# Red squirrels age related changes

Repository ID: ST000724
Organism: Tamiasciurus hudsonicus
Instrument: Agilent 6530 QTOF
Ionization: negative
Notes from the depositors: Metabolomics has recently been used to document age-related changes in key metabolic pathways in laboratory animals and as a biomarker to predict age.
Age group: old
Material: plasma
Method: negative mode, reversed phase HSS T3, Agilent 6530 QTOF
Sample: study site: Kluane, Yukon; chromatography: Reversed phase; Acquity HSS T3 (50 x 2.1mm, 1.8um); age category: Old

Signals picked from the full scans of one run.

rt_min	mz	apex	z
5.64	341.088	5.5e3	1
5.66	199.059	5.6e3	1
5.66	431.156	3.4e3	1
5.66	59.015	2.7e3	-
5.66	189.029	2.0e3	-
5.66	753.239	1.7e3	1
5.67	467.133	4.6e3	1
5.67	477.161	1.8e3	-
5.68	159.066	2.6e3	-
5.70	243.030	1.5e3	-
5.73	265.075	9.9e3	1
5.74	328.043	1.5e3	-
5.75	162.839	7.6e3	-
5.75	328.040	1.9e3	-
5.76	250.025	6.4e3	1
5.76	74.026	5.0e3	-
5.76	407.122	3.5e3	1
5.76	299.078	3.1e3	-
5.76	322.023	1.8e3	-
5.77	160.842	9.0e3	-
5.77	385.140	7.1e3	1
5.77	228.043	6.8e3	1
5.77	257.819	3.6e3	1
5.77	354.906	1.8e3	1
5.77	352.909	1.7e3	-
5.78	164.836	2.6e3	-
5.78	255.822	3.8e3	-
5.79	151.040	2.7e3	-
5.87	181.048	3.4e3	-
5.88	327.111	3.1e3	1
5.88	161.049	1.7e3	-
5.89	121.029	3.1e3	-
5.90	233.007	2.9e3	-
5.91	222.977	1.7e3	-
5.94	188.092	5.4e3	-
5.95	279.054	8.1e3	1
5.98	189.113	1.5e3	-
6.00	207.838	1.9e3	-
6.04	209.081	2.6e3	1
6.04	215.032	1.6e3	-
6.08	250.072	8.2e3	1
6.09	170.081	1.9e3	-
6.10	211.097	5.1e3	1
6.17	207.050	1.6e3	-
6.24	230.997	3.9e3	1
6.29	161.045	2.2e3	-
6.32	131.071	7.3e3	1
6.32	220.061	4.4e3	1
6.33	265.075	6.8e3	1
6.33	164.928	1.8e3	-
6.33	245.049	6.2e3	1
6.37	341.124	3.3e3	1
6.39	201.023	2.0e3	-
6.39	300.081	2.0e3	-
6.40	145.086	1.7e3	-
6.41	241.118	1.9e3	-
6.41	321.060	1.7e3	-
6.43	135.045	4.8e3	1
6.49	158.082	1.8e3	-
6.49	429.118	2.4e3	1
6.50	397.106	3.6e3	1
6.53	203.092	6.1e3	1
6.54	185.082	4.1e3	-
6.54	199.059	1.8e3	-
6.55	207.048	1.7e3	-
6.57	346.056	1.7e3	-
6.58	205.839	2.5e3	-
6.58	356.083	1.5e3	-
6.59	164.836	1.7e3	-
6.59	317.076	4.4e3	1
6.60	190.050	3.6e3	-
6.61	307.046	2.1e3	-
6.61	369.083	1.7e3	1
6.66	247.065	2.6e3	-
6.66	59.014	1.5e3	-
6.67	233.043	3.6e3	-
6.67	264.087	2.6e3	-
6.67	223.014	2.2e3	-
6.67	161.045	2.1e3	-
6.69	241.075	1.8e3	-
6.74	283.133	5.3e3	1
6.74	413.122	4.0e3	1
6.74	403.094	2.0e3	1
6.74	239.144	1.8e3	-
6.74	381.111	5.2e3	1
6.79	207.836	2.4e3	-
6.81	241.118	3.5e3	1
6.83	239.060	2.4e3	-
6.84	351.071	1.9e3	1
6.84	242.944	1.5e3	-
6.87	131.071	3.0e3	-
6.88	192.066	7.8e3	1
6.89	174.956	6.4e3	-
6.96	102.957	1.6e3	-
6.98	172.097	8.3e3	1
7.05	361.150	2.1e3	1
7.06	207.012	8.4e3	1
7.08	207.014	7.9e3	-
7.08	192.066	1.7e3	-
7.09	182.082	2.9e3	-
7.18	199.007	8.4e3	-
7.18	138.020	1.4e3	-
7.19	143.071	1.8e3	-
7.20	361.151	1.5e3	-
7.21	159.066	1.6e3	-
7.22	206.082	2.4e3	-
7.24	233.043	4.5e3	1
7.24	211.061	7.2e3	-
7.25	223.014	1.6e3	-
7.29	231.134	3.2e3	-
7.31	230.057	1.5e3	-
7.32	217.112	1.5e3	-
7.33	208.074	1.4e3	-
7.34	240.085	3.7e3	-
7.34	130.087	1.6e3	-
7.34	163.039	3.7e3	-
7.39	199.098	4.1e3	1
7.39	178.977	2.3e3	-
7.40	179.046	1.6e3	-
7.44	203.092	6.2e3	-
7.50	215.094	2.0e3	-
7.50	363.135	1.9e3	-
7.51	361.150	1.7e3	-
7.54	413.123	5.5e3	-
7.54	403.094	2.6e3	-
7.55	413.120	6.4e3	-
7.56	204.066	5.7e3	-
7.61	184.097	3.8e3	1
7.62	199.097	3.9e3	1
7.63	208.060	1.5e3	-
7.65	222.990	1.6e3	-
7.66	275.104	1.6e3	-
7.67	217.108	8.6e3	1
7.67	245.093	2.9e3	-
7.67	371.168	2.9e3	1
7.67	275.102	1.9e3	-
7.67	190.928	1.4e3	-
7.69	337.151	2.7e3	1
7.74	421.136	3.1e3	1
7.74	411.108	1.8e3	-
7.74	180.973	1.8e3	-
7.74	375.132	2.3e3	1
7.79	144.046	1.5e3	-
7.79	359.133	1.5e3	-
7.81	145.043	6.9e3	-
7.82	374.220	2.1e3	-
7.83	374.222	1.8e3	-
7.84	297.098	5.9e3	1
7.85	253.073	1.6e3	-
7.86	469.115	1.9e3	1
7.87	186.113	8.6e3	1
7.87	274.070	2.4e3	-
7.89	285.157	1.8e3	1
7.89	215.092	2.9e3	-
7.90	172.097	3.0e3	1
7.94	336.109	2.6e3	-
7.96	140.986	3.5e3	-
8.01	363.070	2.7e3	-
8.01	180.974	1.8e3	-
8.01	353.042	1.4e3	-
8.03	343.140	7.0e3	1
8.06	193.050	2.3e3	-
8.07	377.136	1.6e3	-
8.08	196.025	1.5e3	-
8.09	361.150	1.6e3	-
8.10	313.082	1.8e3	1
8.11	477.177	1.5e3	1
8.16	163.040	2.5e3	1
8.18	401.181	2.7e3	1
8.28	335.135	2.6e3	-
8.29	244.119	1.8e3	-
8.33	259.118	7.0e3	1
8.34	91.055	1.5e3	-
8.34	135.043	1.4e3	-
8.34	303.109	3.1e3	1
8.35	135.045	1.7e3	-
8.36	203.032	1.6e3	-
8.39	297.038	3.6e3	1
8.39	575.198	3.4e3	1
8.39	194.983	2.0e3	-
8.39	205.012	1.7e3	-
8.40	222.001	1.6e3	-
8.41	202.108	7.4e3	-
8.41	535.182	2.3e3	1
8.44	257.025	2.0e3	-
8.44	164.835	1.6e3	-
8.44	209.060	1.4e3	-
8.44	231.040	1.7e3	-
8.44	111.081	1.5e3	-
8.45	263.052	1.7e3	-
8.45	307.140	1.4e3	-
8.46	145.087	2.8e3	-
8.46	369.153	1.6e3	-
8.50	361.149	2.0e3	-
8.52	219.123	1.8e3	-
8.54	367.153	1.5e3	-
8.54	377.181	2.3e3	-
8.55	207.051	1.4e3	-
8.56	171.066	2.4e3	-
8.57	179.055	1.5e3	-
